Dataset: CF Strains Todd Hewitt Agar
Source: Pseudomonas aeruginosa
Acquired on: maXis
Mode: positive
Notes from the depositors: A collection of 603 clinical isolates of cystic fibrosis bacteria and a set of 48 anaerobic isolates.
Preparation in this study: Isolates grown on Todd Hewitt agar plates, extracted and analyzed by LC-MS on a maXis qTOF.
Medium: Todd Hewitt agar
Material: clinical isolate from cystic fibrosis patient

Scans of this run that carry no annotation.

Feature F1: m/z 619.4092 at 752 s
619.411: 100%; 617.499: 23%; 161.028: 22%; 301.242: 19%; 61.934: 18%; 214.170: 18%; 208.965: 17%; 506.369: 17%;
573.405: 16%; 270.991: 16%

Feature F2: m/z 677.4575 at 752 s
677.458: 100%; 551.366: 22%; 134.096: 19%; 275.094: 18%; 105.077: 18%; 158.979: 17%; 226.964: 17%; 459.276: 17%;
205.010: 17%; 289.236: 17%

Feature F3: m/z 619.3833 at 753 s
619.385: 100%; 617.491: 32%; 210.054: 22%; 617.597: 20%; 573.398: 19%; 616.590: 19%; 617.446: 16%; 130.166: 15%;
564.381: 15%; 541.370: 14%

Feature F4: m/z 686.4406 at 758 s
686.431: 100%; 684.429: 45%; 683.534: 38%; 322.199: 34%; 239.056: 31%; 649.608: 31%; 177.117: 30%; 682.507: 30%;
226.951: 29%; 221.050: 28%

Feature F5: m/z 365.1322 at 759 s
162.051: 100%; 217.153: 90%; 297.125: 88%; 347.164: 85%; 365.136: 82%; 238.198: 75%; 325.891: 75%; 184.172: 72%;
180.954: 69%; 183.189: 68%

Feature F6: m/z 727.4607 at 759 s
685.429: 100%; 727.451: 45%; 686.435: 33%; 186.119: 25%; 203.133: 24%; 725.836: 20%; 286.900: 17%; 525.840: 17%;
115.078: 17%; 725.551: 17%

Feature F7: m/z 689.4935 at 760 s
689.497: 100%; 577.374: 26%; 578.365: 19%; 465.244: 16%; 686.438: 11%; 216.922: 10%; 687.446: 9%; 578.408: 9%;
177.109: 8%; 137.090: 8%

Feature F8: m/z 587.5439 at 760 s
587.542: 100%; 585.442: 26%; 157.087: 18%; 223.145: 18%; 371.234: 17%; 585.540: 17%; 181.952: 16%; 507.323: 14%;
215.059: 14%; 301.180: 14%

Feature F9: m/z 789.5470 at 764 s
226.949: 100%; 789.550: 100%; 787.600: 78%; 786.048: 64%; 184.981: 47%; 243.943: 44%; 729.557: 43%; 757.469: 43%;
587.536: 43%; 313.296: 42%

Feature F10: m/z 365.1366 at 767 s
162.049: 100%; 90.977: 80%; 184.879: 64%; 133.062: 61%; 188.794: 60%; 280.072: 59%; 170.080: 57%; 359.237: 57%;
239.060: 51%; 325.338: 50%

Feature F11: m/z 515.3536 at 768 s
515.358: 100%; 283.262: 20%; 226.954: 19%; 513.417: 18%; 176.067: 17%; 90.978: 17%; 505.839: 15%; 284.266: 15%;
222.979: 14%; 199.123: 14%

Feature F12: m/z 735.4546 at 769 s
735.456: 100%; 312.038: 26%; 226.985: 18%; 733.535: 18%; 626.292: 17%; 579.486: 17%; 155.867: 17%; 447.123: 17%;
226.947: 16%; 669.421: 16%
